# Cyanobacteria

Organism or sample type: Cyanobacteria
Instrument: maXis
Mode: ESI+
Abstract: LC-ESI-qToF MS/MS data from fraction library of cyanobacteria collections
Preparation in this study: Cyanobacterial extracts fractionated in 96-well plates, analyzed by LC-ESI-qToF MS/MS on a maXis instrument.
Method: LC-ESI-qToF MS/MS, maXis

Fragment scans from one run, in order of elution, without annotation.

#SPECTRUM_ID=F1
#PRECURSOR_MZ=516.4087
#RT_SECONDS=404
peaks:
129.074[44.2] / 155.061[40.0] / 167.101[37.5] /
173.075[39.2] / 174.030[100.0] / 273.102[45.8] /
318.792[38.3] / 359.204[48.3] / 433.207[39.2] /
447.197[70.8] / 447.256[49.2] / 472.192[50.8] /
479.227[45.8] / 499.364[99.2] / 500.363[87.5] /
508.979[55.8] / 514.173[40.8] / 514.773[70.0]

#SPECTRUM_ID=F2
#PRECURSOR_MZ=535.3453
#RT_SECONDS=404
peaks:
194.932[42.5] / 197.103[78.4] / 199.105[45.8] /
292.967[45.0] / 304.704[51.7] / 352.668[41.7] /
361.856[50.0] / 366.188[42.5] / 366.295[57.5] /
388.144[44.2] / 425.369[52.5] / 437.725[49.2] /
463.677[42.5] / 472.793[43.3] / 513.730[45.8] /
527.761[45.0] / 533.301[60.8] / 533.337[100.0]

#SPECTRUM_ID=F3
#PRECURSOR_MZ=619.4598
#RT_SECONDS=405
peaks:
133.098[54.9] / 183.114[64.6] / 197.077[100.0] /
245.051[59.8] / 278.220[62.2] / 314.119[58.5] /
330.024[67.1] / 366.296[100.0] / 367.301[76.9] /
388.399[62.2] / 413.243[54.9] / 473.126[58.5] /
486.902[59.8] / 489.259[58.5] / 500.106[58.5] /
567.248[56.1] / 601.421[56.1] / 616.264[54.9]

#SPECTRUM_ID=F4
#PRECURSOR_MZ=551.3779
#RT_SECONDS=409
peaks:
153.051[57.6] / 205.122[71.2] / 215.092[65.8] /
239.184[56.1] / 245.104[68.5] / 279.229[65.8] /
282.912[61.6] / 294.072[58.9] / 317.167[65.8] /
377.249[58.9] / 425.219[100.0] / 432.127[56.1] /
448.709[57.6] / 469.942[60.3] / 515.749[69.9] /
519.008[57.6] / 527.008[60.3] / 547.351[57.6]

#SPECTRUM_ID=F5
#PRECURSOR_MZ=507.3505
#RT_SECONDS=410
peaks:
50.979[64.8] / 155.067[100.0] / 185.140[59.1] /
227.131[56.8] / 283.152[56.8] / 305.096[56.8] /
312.348[61.3] / 326.217[59.1] / 332.828[71.6] /
340.293[62.5] / 340.921[61.3] / 359.166[56.8] /
416.197[59.1] / 421.212[87.5] / 430.234[79.5] /
463.138[60.2] / 480.744[60.2] / 493.355[93.2]

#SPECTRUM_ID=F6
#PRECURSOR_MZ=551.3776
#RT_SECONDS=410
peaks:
133.086[97.9] / 155.999[80.0] / 179.034[87.9] /
183.098[76.0] / 199.088[74.0] / 211.035[78.0] /
225.153[74.0] / 231.104[80.0] / 287.150[100.0] /
295.073[72.0] / 302.104[87.9] / 366.293[78.0] /
491.193[78.0] / 503.168[76.0] / 534.365[70.0]

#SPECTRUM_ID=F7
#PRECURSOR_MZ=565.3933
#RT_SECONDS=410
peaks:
218.073[69.9] / 225.108[58.9] / 227.068[61.6] /
262.145[69.9] / 303.143[72.6] / 307.123[64.4] /
404.168[91.8] / 470.313[65.7] / 478.778[74.0] /
479.262[61.6] / 482.255[65.7] / 504.249[86.3] /
508.328[63.0] / 510.789[67.1] / 539.987[65.7] /
562.381[60.3] / 563.358[100.0] / 563.855[71.2]

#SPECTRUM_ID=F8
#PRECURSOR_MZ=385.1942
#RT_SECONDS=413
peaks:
108.089[59.0] / 129.054[56.4] / 139.110[52.6] /
208.999[52.6] / 237.175[55.1] / 273.072[61.5] /
277.138[75.7] / 297.793[78.2] / 303.184[66.7] /
323.699[74.4] / 326.156[61.5] / 330.110[60.2] /
341.219[52.6] / 343.217[100.0] / 361.228[53.8] /
367.182[60.2] / 382.265[68.0] / 383.323[94.9]

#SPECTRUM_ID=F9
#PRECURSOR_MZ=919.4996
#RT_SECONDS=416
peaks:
164.916[91.9] / 208.995[89.8] / 287.111[89.8] /
412.794[95.9] / 484.306[85.7] / 497.297[81.6] /
541.361[89.8] / 565.974[85.7] / 603.633[91.9] /
645.404[85.7] / 651.246[83.6] / 717.927[81.6] /
720.606[89.8] / 790.025[81.6] / 799.883[85.7] /
836.865[95.9] / 837.953[100.0] / 882.309[81.6]

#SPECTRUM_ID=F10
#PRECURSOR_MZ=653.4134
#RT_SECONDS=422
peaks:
121.119[44.8] / 149.100[42.2] / 285.236[63.8] /
329.250[41.4] / 331.286[40.5] / 335.253[40.5] /
378.915[42.2] / 385.166[56.9] / 469.271[100.0] /
470.279[57.8] / 475.830[40.5] / 583.130[50.9] /
583.865[41.4] / 604.269[44.0] / 607.404[40.5] /
628.834[44.0] / 637.793[41.4] / 651.324[44.0]

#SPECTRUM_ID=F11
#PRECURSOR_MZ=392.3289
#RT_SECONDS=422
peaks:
125.095[100.0] / 128.950[98.0] / 135.112[95.9] /
225.090[73.5] / 245.073[91.9] / 254.761[79.6] /
279.229[81.7] / 282.952[100.0] / 292.130[87.8] /
335.184[79.6] / 338.789[87.8] / 356.711[75.5] /
361.712[89.9] / 365.913[81.7] / 367.121[93.9] /
382.717[91.9] / 390.299[79.6] / 390.747[81.7]

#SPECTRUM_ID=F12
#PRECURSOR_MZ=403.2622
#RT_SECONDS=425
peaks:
129.059[67.9] / 132.990[83.9] / 171.081[69.7] /
211.202[66.1] / 219.106[67.9] / 220.936[71.4] /
261.112[67.9] / 285.186[80.3] / 293.134[78.6] /
309.138[100.0] / 313.277[82.1] / 343.137[66.1] /
343.229[71.4] / 384.195[64.3] / 388.689[75.0] /
389.353[100.0] / 400.213[69.7]
